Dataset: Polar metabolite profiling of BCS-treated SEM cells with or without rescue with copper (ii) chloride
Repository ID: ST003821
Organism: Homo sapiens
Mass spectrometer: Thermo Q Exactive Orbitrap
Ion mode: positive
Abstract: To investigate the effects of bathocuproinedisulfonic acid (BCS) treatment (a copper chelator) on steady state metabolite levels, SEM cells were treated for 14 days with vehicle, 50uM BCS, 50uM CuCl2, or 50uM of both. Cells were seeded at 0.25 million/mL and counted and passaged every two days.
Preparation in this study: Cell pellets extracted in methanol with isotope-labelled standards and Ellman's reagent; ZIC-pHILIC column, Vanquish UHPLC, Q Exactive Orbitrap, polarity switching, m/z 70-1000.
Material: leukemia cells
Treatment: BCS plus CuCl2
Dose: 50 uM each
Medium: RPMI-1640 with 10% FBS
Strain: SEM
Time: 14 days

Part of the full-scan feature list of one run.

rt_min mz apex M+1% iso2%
3.67 257.077 1.9e6 - -
3.70 232.154 8.5e6 11 -
3.70 113.071 5.9e6 5 2
3.70 127.087 3.9e6 6 -
3.70 143.081 2.4e6 - -
3.75 99.055 2.2e6 - -
3.77 445.976 1.8e8 18 13
3.79 410.939 2.9e6 - -
3.82 143.081 4.7e6 6 -
3.99 171.076 3.5e6 10 -
4.01 172.060 3.1e6 9 -
4.01 180.087 1.8e6 9 -
4.11 157.097 1.6e6 - -
4.21 445.965 2.5e6 - -
4.23 841.941 1.5e6 36 -
4.28 141.066 9.1e5 - -
4.33 243.050 1.3e6 - -
4.35 143.081 1.0e7 7 -
4.42 122.096 1.0e6 - -
4.47 117.085 1.6e6 - -
4.55 129.066 4.7e6 6 -
4.55 155.081 1.0e6 9 -
4.57 114.066 4.1e6 5 -
4.57 117.085 2.3e6 - -
4.72 89.997 1.0e6 - -
4.84 148.060 1.1e6 - -
4.89 89.997 1.2e6 - -
4.91 201.087 2.0e6 16 -
4.93 220.118 6.9e6 11 -
4.93 187.108 9.4e5 - -
4.96 176.113 1.2e7 - -
5.13 176.113 3.3e7 - -
5.13 88.076 2.0e6 4 -
5.13 89.997 1.3e6 - -
5.15 129.105 2.0e7 - -
5.15 166.086 1.5e7 10 -
5.15 120.081 7.7e6 7 -
5.15 175.110 2.6e6 - -
5.15 202.071 1.5e6 8 -
5.20 128.101 1.6e6 - -
5.35 173.092 6.1e6 8 -
5.44 809.973 3.0e7 38 24
5.44 130.159 1.6e6 10 -
5.44 89.996 1.5e6 - -
5.47 414.004 3.5e8 18 8
5.47 378.967 4.2e6 - -
5.54 192.087 1.2e6 - -
5.57 414.042 8.9e5 - -
5.59 139.119 1.4e7 - -
5.64 86.096 4.3e6 - -
5.64 413.982 2.9e6 - -
5.64 528.074 9.1e5 25 -
5.66 139.119 1.6e7 - -
5.74 89.997 1.4e6 - -
5.83 353.116 1.9e6 22 -
5.83 141.066 8.7e5 - -
5.86 118.086 6.7e7 7 -
5.86 398.976 2.7e6 15 13
5.86 204.123 1.8e6 11 -
5.91 364.988 2.4e6 14 10
5.91 367.004 1.4e6 11 -
5.91 197.044 1.2e6 12 -
5.91 217.118 8.5e5 10 -
5.93 118.086 7.3e7 6 -
5.93 215.055 8.3e6 11 1
5.93 168.011 3.5e6 8 4
5.93 351.009 2.2e6 - -
5.93 336.023 8.9e5 - -
5.95 203.055 9.6e5 8 -
5.95 335.015 9.2e5 - -
6.00 337.030 6.2e6 15 9
6.03 92.110 7.9e6 - -
6.03 120.065 2.9e6 - -
6.03 419.963 1.4e6 - -
6.03 176.139 1.2e6 - -
6.05 132.102 4.7e7 7 -
6.05 138.116 1.3e6 - -
6.08 139.119 3.9e7 0 -
6.08 86.096 1.3e7 5 -
6.08 346.148 9.2e5 19 -
6.10 92.110 8.2e6 - -
6.12 418.960 8.3e6 - -
6.12 814.929 4.2e6 35 24
6.12 434.934 2.3e6 16 14
6.15 90.055 4.4e6 4 -
6.27 120.066 4.2e6 5 -
6.27 171.113 2.3e6 - -
6.30 102.055 5.4e6 4 -
6.44 150.058 1.2e7 6 5
6.44 133.032 5.0e6 5 5
6.44 232.081 1.6e6 10 -
6.44 158.068 1.6e6 - -
6.44 155.069 1.5e6 - -
6.47 138.049 1.1e7 - -
6.47 109.063 1.7e6 - -
6.49 156.072 3.3e7 - -
6.49 188.071 6.8e6 13 -
6.49 205.097 5.3e6 12 -
6.52 159.076 2.4e6 6 -
6.52 141.066 2.4e6 7 -
6.79 102.128 2.9e6 6 -
6.79 203.103 1.9e6 9 -
6.86 234.077 1.0e6 - -
6.91 161.165 8.6e5 - -
6.94 185.092 3.1e6 9 -
6.94 158.154 2.2e6 9 -
6.96 219.098 2.3e6 8 -
6.99 367.004 7.8e6 15 9
6.99 388.986 4.9e6 15 8
6.99 436.141 3.9e6 16 4
6.99 130.050 3.5e6 6 -
6.99 257.077 1.6e6 12 -
6.99 171.077 1.5e6 8 -
6.99 189.087 1.2e6 - -
6.99 404.960 9.9e5 - -
6.99 257.063 8.9e5 - -
6.99 203.139 8.7e5 - -
7.01 201.087 2.6e6 8 -
7.01 261.144 2.2e6 12 -
7.01 148.061 2.2e6 - -
7.01 168.029 1.8e6 - -
7.01 182.048 1.4e6 - -
7.01 202.071 1.2e6 - -
7.01 174.040 1.0e6 - -
7.01 245.077 1.0e6 10 -
7.01 154.050 1.0e6 - -
7.01 199.060 9.5e5 - -
7.01 229.082 9.0e5 - -
7.03 120.066 7.6e6 4 -
7.03 139.050 3.9e6 7 -
7.06 157.061 5.8e6 6 -
7.08 124.100 1.8e7 - -
7.08 118.086 1.4e7 5 -
7.08 72.081 1.8e6 - -
7.08 217.082 1.0e6 9 -
7.11 122.084 6.9e6 - -
7.11 77.091 4.4e6 - -
7.11 173.056 2.2e6 7 -
7.11 117.074 2.2e6 - -
7.16 121.081 1.0e6 - -
7.18 122.084 3.4e7 - -
7.18 144.982 1.6e6 - -
7.21 149.023 2.4e6 - -
7.21 296.131 9.2e5 20 -
7.28 116.071 2.6e8 0 -
7.28 122.084 5.0e7 0 -
7.28 117.074 1.5e7 2 -
7.28 70.065 5.2e6 7 -
7.28 75.076 2.4e6 - -
7.33 121.081 1.9e6 - -
7.33 116.074 1.5e6 10 21
7.40 241.155 8.5e5 12 -
7.48 165.055 2.6e6 - -
7.55 147.044 1.1e6 9 -
7.58 192.108 3.8e7 - -
7.58 182.081 2.1e7 10 -
7.58 145.100 9.2e6 - -
7.58 174.085 8.3e6 - -
7.58 136.076 5.9e6 9 -
7.58 165.055 5.5e6 10 -
7.58 130.068 3.5e6 - -
7.58 191.105 2.5e6 - -
7.58 127.076 1.9e6 - -
7.58 123.044 1.8e6 8 -
7.58 119.049 9.2e5 8 -
7.60 189.087 7.4e6 8 1
7.60 88.112 4.2e6 6 -
7.60 171.076 3.2e6 8 19
7.60 170.092 2.3e6 8 -
7.60 156.074 1.7e6 - -
7.60 128.071 1.4e6 7 -
7.63 219.097 1.4e6 8 -
7.63 206.102 1.4e6 10 -
7.67 230.186 2.1e6 14 -
7.75 217.082 2.4e6 9 -
7.77 162.113 1.2e7 7 1
7.77 187.071 4.4e6 8 -
7.87 146.118 6.1e6 7 -
7.87 205.191 9.7e5 - -
8.05 175.108 4.4e6 8 -
8.07 104.071 2.6e6 - -
8.10 166.053 2.1e7 5 5
8.10 232.081 1.1e6 10 -
8.12 172.067 6.2e6 - -
8.12 167.045 2.8e6 - -
8.12 137.035 2.5e6 7 -
8.12 247.129 1.9e6 10 -
8.12 149.027 1.7e6 6 7
8.12 336.023 9.0e5 - -
8.15 203.066 2.0e7 7 -
8.15 185.056 7.9e6 9 -
8.15 171.113 3.1e6 9 -
8.15 173.201 2.7e6 - -
8.15 247.092 1.3e6 12 -
8.15 328.103 1.2e6 - -
8.15 155.045 9.7e5 - -
8.15 102.055 9.3e5 - -
8.15 502.121 8.8e5 20 -
8.17 192.050 4.2e7 7 1
8.17 333.059 1.5e6 9 -
8.19 204.087 1.8e6 - -
8.19 438.099 1.2e6 15 -
8.22 269.040 2.6e6 - -
8.22 385.128 1.4e6 - -
8.22 303.049 1.2e6 - -
8.24 212.095 6.2e7 7 4
8.24 205.068 1.1e7 6 -
8.24 247.058 1.1e7 7 2
8.24 298.093 2.6e6 8 -
8.24 236.076 2.6e6 10 -
8.24 220.082 1.2e6 - -
8.24 270.148 1.1e6 - -
8.27 323.011 1.4e7 6 8
8.27 183.086 5.9e6 7 -
8.27 189.037 4.8e6 8 -
8.27 202.035 3.1e6 8 -
8.27 319.004 2.4e6 12 10
8.27 218.066 1.4e6 - -
8.27 102.128 1.2e6 - -
8.27 129.055 1.2e6 - -
8.27 333.081 1.1e6 - -
8.27 148.060 9.9e5 - -
8.27 305.001 9.5e5 - -
8.27 90.055 9.2e5 - -
8.27 190.071 8.9e5 - -
8.29 258.045 5.1e6 - -
8.29 709.068 2.7e6 11 -
8.29 344.993 2.6e6 - -
8.29 319.020 1.9e6 19 -
8.29 444.055 1.7e6 - -
8.29 288.055 1.3e6 - -
8.29 257.048 1.2e6 - -
8.29 165.076 1.2e6 - -
8.29 499.056 1.2e6 - -
8.29 177.043 1.0e6 - -
8.29 149.045 9.7e5 - -
8.29 214.032 8.9e5 - -
8.29 179.041 8.9e5 - -
8.29 155.034 8.7e5 - -
8.32 337.030 1.7e7 14 9
8.32 713.062 6.9e6 9 80
8.32 711.065 6.0e6 11 -
8.32 717.056 3.3e6 6 42
8.32 338.050 2.8e6 - -
8.32 298.112 2.3e6 11 -
8.32 340.046 2.2e6 - -
8.32 446.052 1.9e6 - -
8.32 143.045 1.8e6 - -
8.32 336.052 1.4e6 - -
8.32 168.011 1.3e6 - -
8.32 227.055 1.2e6 - -
8.32 128.034 1.2e6 - -
8.32 448.049 1.1e6 - -
8.32 200.056 1.0e6 - -
8.32 342.043 1.0e6 - -
8.32 250.092 9.7e5 - -
8.32 245.066 9.0e5 - -
8.32 501.053 8.9e5 - -
8.32 497.059 8.8e5 - -
8.34 217.082 9.7e6 9 -
8.34 203.056 2.0e6 - -
8.34 122.096 1.4e6 - -
8.34 280.102 1.0e6 - -
8.34 212.056 9.4e5 - -
8.34 226.180 9.0e5 - -
8.37 303.068 3.3e6 10 -
8.37 165.087 1.5e6 - -
8.37 196.073 9.0e5 - -
8.49 231.097 1.3e6 9 -
8.52 285.058 1.3e6 12 -
8.52 252.144 1.1e6 15 -
8.52 247.140 1.0e6 10 -
8.54 219.097 6.8e6 9 -
8.54 201.087 1.0e6 8 -
8.62 125.076 1.0e7 - -
8.64 310.112 1.2e6 9 -
8.66 120.066 2.7e7 4 1
8.66 233.077 7.3e6 7 1
8.66 74.060 2.2e6 - -
8.66 215.066 1.5e6 8 -
8.69 125.076 1.5e7 - -
8.69 102.055 4.3e6 4 -
8.69 363.069 2.2e6 12 -
8.69 107.065 1.9e6 - -
8.69 78.067 1.5e6 - -
8.69 460.146 1.4e6 14 -
8.69 189.037 1.4e6 - -
8.69 74.096 1.3e6 - -
8.71 133.069 1.3e7 2 -
8.71 86.060 4.7e6 5 -
8.71 358.114 2.0e6 13 -
8.71 114.055 1.6e6 6 -
8.71 472.145 1.6e6 16 -
8.71 290.134 1.4e6 15 -
8.74 132.066 2.2e8 0 1
8.76 94.062 2.3e6 - -
8.81 258.110 2.3e8 9 1
8.81 132.076 3.8e7 4 1
8.81 90.055 8.6e6 3 -
8.81 184.073 1.3e6 6 -
8.84 280.091 3.1e6 12 -
8.84 259.107 8.7e5 - -
8.86 94.062 4.0e6 - -
8.86 124.999 1.0e6 - -
8.88 441.161 2.9e7 20 2
8.88 90.055 9.2e6 3 -
8.88 336.087 2.4e6 8 -
8.91 129.066 1.6e6 7 -
8.96 666.129 1.1e6 29 -
8.98 244.081 4.0e6 10 -
8.98 323.094 2.1e6 10 5
8.98 248.035 9.8e5 - -
8.98 148.004 9.2e5 - -
9.01 126.022 2.2e7 2 5
9.01 170.058 9.0e6 4 -
9.01 251.036 9.9e5 - -
9.06 84.044 6.5e6 - -
9.11 146.092 2.6e6 5 -
9.13 171.076 3.3e6 8 -
9.13 101.071 3.0e6 6 -
9.13 348.069 1.7e6 9 -
9.13 128.143 1.4e6 - -
9.16 130.050 2.3e8 6 1
9.16 147.076 2.2e8 6 1
9.16 84.044 9.2e6 5 -
9.16 169.058 5.3e6 6 -
9.16 189.196 4.5e6 10 -
9.16 144.982 1.6e6 - -
9.16 148.073 1.6e6 6 -
9.16 205.129 1.1e6 - -
9.21 664.114 7.9e6 25 5
9.23 148.080 9.8e6 - -
9.23 149.023 2.3e6 - -
9.30 263.087 2.5e6 10 -
9.30 214.071 9.2e5 - -
9.33 133.061 3.2e7 5 1
9.33 90.055 2.4e6 3 -
9.33 87.055 2.2e6 - -
9.33 116.034 1.2e6 - -
9.35 155.043 5.3e6 5 -
9.40 190.071 1.1e6 8 -
9.43 104.071 6.8e6 4 -
9.43 86.060 1.3e6 - -
9.43 87.044 1.2e6 - -
9.45 118.086 2.8e6 5 -
9.48 361.182 1.2e6 17 -
9.50 102.055 1.2e7 - -
9.50 333.085 4.7e6 13 5
9.50 355.067 9.7e5 18 -
9.53 84.044 1.7e7 4 -
9.53 192.024 9.2e5 - -
9.53 229.082 8.8e5 - -
9.55 212.095 2.2e7 7 5
9.55 154.074 8.6e6 - -
9.55 136.064 2.3e6 - -
9.55 171.076 1.8e6 - -
9.55 76.039 1.8e6 - -
9.55 170.042 1.8e6 - -
9.55 149.057 1.3e6 - -
9.55 317.082 9.0e5 - -
9.58 148.060 3.4e8 6 1
9.58 130.050 1.4e8 6 1
9.58 104.107 1.4e7 6 -
9.58 106.050 2.7e6 - -
9.58 110.057 1.3e6 - -
9.58 131.034 1.3e6 - -
9.58 238.045 1.0e6 - -
9.60 216.063 3.1e6 - -
9.60 340.027 1.2e6 - -
9.60 146.165 1.0e6 - -
9.63 122.096 1.3e6 - -
9.65 206.055 6.4e6 6 -
9.65 125.000 3.4e6 5 -
9.65 222.029 1.4e6 - -
9.68 185.071 2.1e6 - -
9.68 184.062 2.0e6 - -
9.68 114.091 1.5e6 11 -
9.70 395.159 2.7e6 17 -
9.73 184.073 7.4e8 6 1
9.73 367.138 1.5e8 11 2
9.73 125.000 4.3e6 4 -
9.73 389.120 2.5e6 11 -
9.73 550.206 2.4e6 21 -
9.73 242.126 1.8e6 - -
9.73 98.984 1.2e6 - -
9.75 427.104 9.0e6 15 -
9.75 185.071 2.4e6 - -
9.78 184.066 3.8e6 - -
9.85 262.050 1.9e7 4 3
9.85 176.103 1.4e6 - -
9.85 159.076 1.1e6 - -
9.87 130.050 3.6e6 - -
9.87 139.055 1.4e6 - -
9.90 688.129 6.2e6 25 11
9.90 399.143 5.3e6 22 5
9.90 134.045 2.1e6 - -
9.95 505.069 1.2e8 21 8
9.95 508.072 1.4e7 15 8
9.97 306.075 3.4e6 12 6
9.97 173.021 2.6e6 - -
